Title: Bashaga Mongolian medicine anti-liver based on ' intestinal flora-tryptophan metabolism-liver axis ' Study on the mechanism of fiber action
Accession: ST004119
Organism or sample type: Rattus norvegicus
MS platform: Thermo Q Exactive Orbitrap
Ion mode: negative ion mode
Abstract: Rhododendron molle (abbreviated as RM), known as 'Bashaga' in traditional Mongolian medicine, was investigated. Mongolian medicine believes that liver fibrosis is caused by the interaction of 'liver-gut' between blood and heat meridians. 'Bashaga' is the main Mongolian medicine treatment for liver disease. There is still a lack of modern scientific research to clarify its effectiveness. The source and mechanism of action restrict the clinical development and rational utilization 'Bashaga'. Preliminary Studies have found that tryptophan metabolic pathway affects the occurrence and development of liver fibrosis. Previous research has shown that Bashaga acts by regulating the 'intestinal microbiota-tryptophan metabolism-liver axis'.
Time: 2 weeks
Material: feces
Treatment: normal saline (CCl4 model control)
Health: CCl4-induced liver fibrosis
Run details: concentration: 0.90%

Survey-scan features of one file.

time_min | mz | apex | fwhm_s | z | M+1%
4.90 | 615.3162 | 1.0e5 | 7 | - | -
4.90 | 241.7576 | 4.2e4 | 92 | - | -
4.90 | 213.8825 | 4.1e4 | 57 | - | -
4.90 | 521.2578 | 4.0e4 | 9 | - | -
4.90 | 356.0471 | 4.0e4 | 24 | - | -
4.90 | 533.3115 | 3.9e4 | 11 | - | -
4.90 | 220.8340 | 3.5e4 | 37 | - | -
4.90 | 291.7405 | 3.3e4 | 18 | - | -
4.90 | 443.2799 | 2.8e4 | 20 | - | -
4.90 | 149.0233 | 2.1e4 | 24 | - | -
4.90 | 144.0443 | 2.1e4 | 18 | - | -
4.93 | 515.3019 | 2.1e5 | 9 | - | -
4.93 | 359.2440 | 2.1e5 | 15 | - | -
4.93 | 251.0922 | 1.7e5 | 11 | - | -
4.93 | 179.1069 | 1.1e5 | 9 | - | -
4.93 | 243.1599 | 9.9e4 | 11 | - | -
4.93 | 501.2859 | 7.3e4 | 9 | - | -
4.93 | 668.4013 | 7.2e4 | 9 | - | -
4.93 | 423.2056 | 5.8e4 | 31 | - | -
4.93 | 633.2727 | 4.5e4 | 7 | - | -
4.93 | 325.1657 | 4.3e4 | 28 | - | -
4.93 | 464.3095 | 2.8e4 | 26 | - | -
4.97 | 485.3268 | 1.1e5 | 11 | - | -
4.97 | 425.2542 | 2.2e4 | 22 | - | -
4.97 | 161.8489 | 2.1e4 | 13 | - | -
5.00 | 541.2835 | 2.4e4 | 41 | - | -
5.00 | 215.8681 | 2.3e4 | 15 | - | -
5.04 | 401.2001 | 5.6e4 | 9 | - | -
5.04 | 448.3151 | 3.3e4 | 35 | - | -
5.04 | 112.0027 | 1.5e4 | 20 | - | -
5.08 | 451.2700 | 2.4e5 | 13 | 1 | 36
5.08 | 349.2019 | 1.4e5 | 9 | - | -
5.08 | 525.3363 | 1.1e5 | 9 | - | -
5.08 | 553.2450 | 1.0e5 | 9 | - | -
5.08 | 445.2958 | 7.3e4 | 20 | - | -
5.08 | 652.1967 | 6.6e4 | 13 | - | -
5.08 | 614.2230 | 5.8e4 | 18 | - | -
5.08 | 545.2793 | 5.2e4 | 7 | - | -
5.08 | 549.2887 | 4.4e4 | 7 | - | -
5.08 | 466.3250 | 3.8e4 | 7 | - | -
5.08 | 379.2491 | 3.6e4 | 57 | - | -
5.08 | 182.8958 | 3.5e4 | 13 | - | -
5.08 | 433.2233 | 3.2e4 | 11 | - | -
5.08 | 123.8934 | 2.9e4 | 30 | - | -
5.08 | 329.0282 | 2.5e4 | 31 | - | -
5.08 | 337.8765 | 2.4e4 | 31 | - | -
5.08 | 138.0185 | 2.3e4 | 9 | - | -
5.08 | 208.0588 | 2.2e4 | 33 | - | -
5.11 | 174.9552 | 3.8e5 | 213 | - | -
5.11 | 498.2819 | 3.1e5 | 11 | - | -
5.11 | 391.1550 | 2.6e5 | 7 | - | -
5.11 | 565.2836 | 2.2e5 | 11 | - | -
5.11 | 539.3047 | 1.9e5 | 11 | 1 | 31
5.11 | 249.1129 | 1.4e5 | 13 | - | -
5.11 | 449.3273 | 1.2e5 | 20 | - | -
5.11 | 495.3328 | 1.1e5 | 15 | 1 | 27
5.11 | 435.2867 | 1.1e5 | 7 | - | -
5.11 | 311.1864 | 1.1e5 | 9 | - | -
5.11 | 485.2906 | 1.0e5 | 13 | 1 | 41
5.11 | 421.1900 | 6.9e4 | 11 | - | -
5.11 | 480.2712 | 6.4e4 | 9 | - | -
5.11 | 719.4130 | 5.5e4 | 17 | - | -
5.11 | 495.2956 | 3.6e4 | 17 | - | -
5.11 | 341.8362 | 2.5e4 | 20 | - | -
5.11 | 555.2986 | 2.3e4 | 15 | - | -
5.11 | 479.2636 | 2.2e4 | 15 | - | -
5.11 | 184.9015 | 2.1e4 | 48 | - | -
5.11 | 241.8859 | 2.1e4 | 20 | - | -
5.11 | 209.8332 | 1.8e4 | 39 | - | -
5.15 | 410.2311 | 2.0e5 | 17 | 1 | 19
5.15 | 596.3227 | 2.0e5 | 11 | 1 | 43
5.15 | 567.2995 | 1.1e5 | 11 | 1 | 29
5.15 | 352.8534 | 6.4e4 | 31 | - | -
5.15 | 555.3531 | 4.5e4 | 30 | - | -
5.15 | 419.2437 | 4.3e4 | 13 | - | -
5.15 | 293.6299 | 3.4e4 | 26 | - | -
5.15 | 280.8687 | 3.2e4 | 46 | - | -
5.15 | 469.2954 | 3.0e4 | 15 | - | -
5.15 | 243.1963 | 2.7e4 | 22 | - | -
5.15 | 163.0391 | 2.1e4 | 28 | - | -
5.19 | 371.1498 | 3.1e5 | 9 | - | -
5.19 | 879.6347 | 2.1e5 | 7 | - | -
5.19 | 555.3299 | 1.7e5 | 9 | - | -
5.19 | 447.3115 | 9.3e4 | 48 | - | -
5.19 | 552.3076 | 8.1e4 | 24 | - | -
5.19 | 423.1846 | 6.3e4 | 9 | - | -
5.19 | 457.2805 | 5.9e4 | 26 | - | -
5.19 | 493.3534 | 5.0e4 | 15 | - | -
5.19 | 196.9258 | 4.7e4 | 35 | - | -
5.19 | 513.2883 | 3.4e4 | 61 | - | -
5.19 | 465.2855 | 3.1e4 | 13 | - | -
5.19 | 188.8607 | 3.1e4 | 28 | - | -
5.19 | 316.7391 | 2.7e4 | 13 | - | -
5.19 | 439.2700 | 2.0e4 | 37 | - | -
5.22 | 381.1716 | 2.8e5 | 13 | 1 | 23
5.22 | 459.2730 | 2.5e5 | 9 | - | -
5.22 | 580.1972 | 1.8e5 | 9 | 1 | 39
5.22 | 554.1235 | 1.7e5 | 9 | - | -
5.22 | 461.2909 | 1.4e5 | 13 | 1 | 30
5.22 | 552.1267 | 1.4e5 | 11 | - | -
5.22 | 683.1451 | 9.8e4 | 9 | - | -
5.22 | 605.2032 | 9.7e4 | 13 | - | -
5.22 | 578.2195 | 9.0e4 | 13 | - | -
5.22 | 311.1500 | 8.9e4 | 9 | - | -
5.22 | 225.0553 | 8.8e4 | 9 | - | -
5.22 | 519.3326 | 8.0e4 | 13 | - | -
5.22 | 177.8438 | 5.5e4 | 24 | - | -
5.22 | 491.2106 | 4.7e4 | 11 | - | -
5.22 | 383.2428 | 4.2e4 | 20 | - | -
5.22 | 655.4419 | 2.9e4 | 52 | - | -
5.22 | 720.4163 | 2.8e4 | 11 | - | -
5.22 | 717.1261 | 2.6e4 | 13 | - | -
5.22 | 379.2125 | 1.3e4 | 9 | - | -
5.22 | 419.2799 | 1.3e4 | 17 | - | -
5.26 | 421.1654 | 1.6e5 | 9 | - | -
5.26 | 497.3485 | 1.1e5 | 15 | 1 | 32
5.26 | 393.1952 | 1.1e5 | 13 | - | -
5.26 | 535.2730 | 4.4e4 | 13 | - | -
5.26 | 517.3164 | 3.9e4 | 22 | - | -
5.26 | 363.2178 | 2.1e4 | 15 | - | -
5.30 | 549.1036 | 1.9e5 | 9 | - | -
5.30 | 897.4838 | 1.8e5 | 9 | 1 | 38
5.30 | 491.3014 | 7.8e4 | 9 | - | -
5.30 | 449.2910 | 5.5e4 | 15 | - | -
5.30 | 285.2068 | 2.8e4 | 11 | - | -
5.33 | 257.8189 | 3.3e5 | 9 | - | -
5.33 | 551.3046 | 2.9e5 | 24 | - | -
5.33 | 170.8832 | 2.7e5 | 226 | - | -
5.33 | 164.8350 | 2.5e5 | 26 | - | -
5.33 | 226.8235 | 2.4e5 | 76 | - | -
5.33 | 176.8359 | 2.4e5 | 15 | - | -
5.33 | 313.2384 | 2.4e5 | 13 | 1 | 20
5.33 | 721.4289 | 2.3e5 | 17 | 1 | 49
5.33 | 459.1789 | 2.2e5 | 11 | - | -
5.33 | 178.8331 | 1.6e5 | 231 | - | -
5.33 | 191.8543 | 1.4e5 | 33 | - | -
5.33 | 188.8939 | 1.1e5 | 148 | - | -
5.33 | 185.8648 | 1.1e5 | 11 | - | -
5.33 | 549.2523 | 1.0e5 | 6 | - | -
5.33 | 203.7983 | 1.0e5 | 9 | - | -
5.33 | 487.1733 | 9.2e4 | 9 | - | -
5.33 | 505.3536 | 7.8e4 | 11 | - | -
5.33 | 502.3258 | 7.2e4 | 9 | - | -
5.33 | 459.1144 | 6.8e4 | 15 | - | -
5.33 | 180.8302 | 6.7e4 | 35 | - | -
5.33 | 311.2225 | 6.3e4 | 9 | - | -
5.33 | 326.8300 | 5.6e4 | 11 | - | -
5.33 | 158.8456 | 5.5e4 | 15 | - | -
5.33 | 656.3291 | 4.6e4 | 15 | - | -
5.33 | 228.8206 | 2.0e4 | 17 | - | -
5.33 | 409.2596 | 1.5e4 | 22 | - | -
5.33 | 403.2856 | 1.4e4 | 11 | - | -
5.37 | 407.2106 | 2.6e5 | 9 | - | -
5.37 | 649.2683 | 2.0e5 | 9 | 1 | 54
5.37 | 339.1997 | 1.9e5 | 109 | - | -
5.37 | 633.2736 | 1.8e5 | 13 | - | -
5.37 | 596.3257 | 1.7e5 | 6 | - | -
5.37 | 591.3188 | 1.5e5 | 9 | - | -
5.37 | 921.4856 | 1.4e5 | 11 | - | -
5.37 | 497.2939 | 1.1e5 | 11 | - | -
5.37 | 375.1939 | 8.2e4 | 9 | - | -
5.37 | 403.2488 | 5.1e4 | 6 | - | -
5.37 | 189.9307 | 4.3e4 | 20 | - | -
5.37 | 585.4013 | 2.8e4 | 9 | - | -
5.37 | 325.8616 | 2.2e4 | 20 | - | -
5.40 | 633.4006 | 3.1e5 | 9 | 1 | 36
5.40 | 533.3483 | 1.8e5 | 11 | - | -
5.40 | 495.3694 | 3.7e4 | 13 | - | -
5.40 | 433.2593 | 2.7e4 | 24 | - | -
5.44 | 158.9775 | 6.3e4 | 20 | - | -
5.44 | 171.0655 | 2.8e4 | 48 | - | -
5.44 | 349.2384 | 2.2e4 | 11 | - | -
5.48 | 407.2803 | 2.2e5 | 11 | - | -
5.48 | 106.0397 | 2.1e5 | 17 | - | -
5.48 | 501.3060 | 1.0e5 | 9 | - | -
5.48 | 457.2957 | 6.2e4 | 13 | - | -
5.48 | 519.2784 | 5.4e4 | 9 | - | -
5.48 | 397.2592 | 3.5e4 | 15 | - | -
5.48 | 138.9057 | 2.5e4 | 48 | - | -
5.51 | 489.3587 | 3.1e5 | 11 | 1 | 29
5.51 | 221.1541 | 2.9e5 | 9 | - | -
5.51 | 553.3202 | 2.1e5 | 9 | 1 | 40
5.51 | 471.2424 | 1.5e5 | 9 | - | -
5.51 | 779.5459 | 1.4e5 | 7 | - | -
5.51 | 550.1110 | 1.3e5 | 13 | - | -
5.51 | 279.1600 | 1.2e5 | 9 | - | -
5.51 | 309.2071 | 1.0e5 | 15 | - | -
5.51 | 552.1891 | 1.0e5 | 13 | - | -
5.51 | 320.8862 | 9.1e4 | 76 | - | -
5.51 | 401.2806 | 7.8e4 | 11 | - | -
5.51 | 377.2333 | 7.7e4 | 9 | - | -
5.51 | 365.2333 | 7.6e4 | 9 | - | -
5.51 | 463.3429 | 7.4e4 | 31 | - | -
5.51 | 511.3279 | 6.9e4 | 15 | - | -
5.51 | 447.2278 | 6.3e4 | 9 | - | -
5.51 | 525.2883 | 4.6e4 | 17 | - | -
5.51 | 603.1866 | 4.6e4 | 9 | - | -
5.51 | 451.2160 | 4.1e4 | 11 | - | -
5.51 | 629.3301 | 4.0e4 | 13 | - | -
5.51 | 681.1296 | 3.8e4 | 7 | - | -
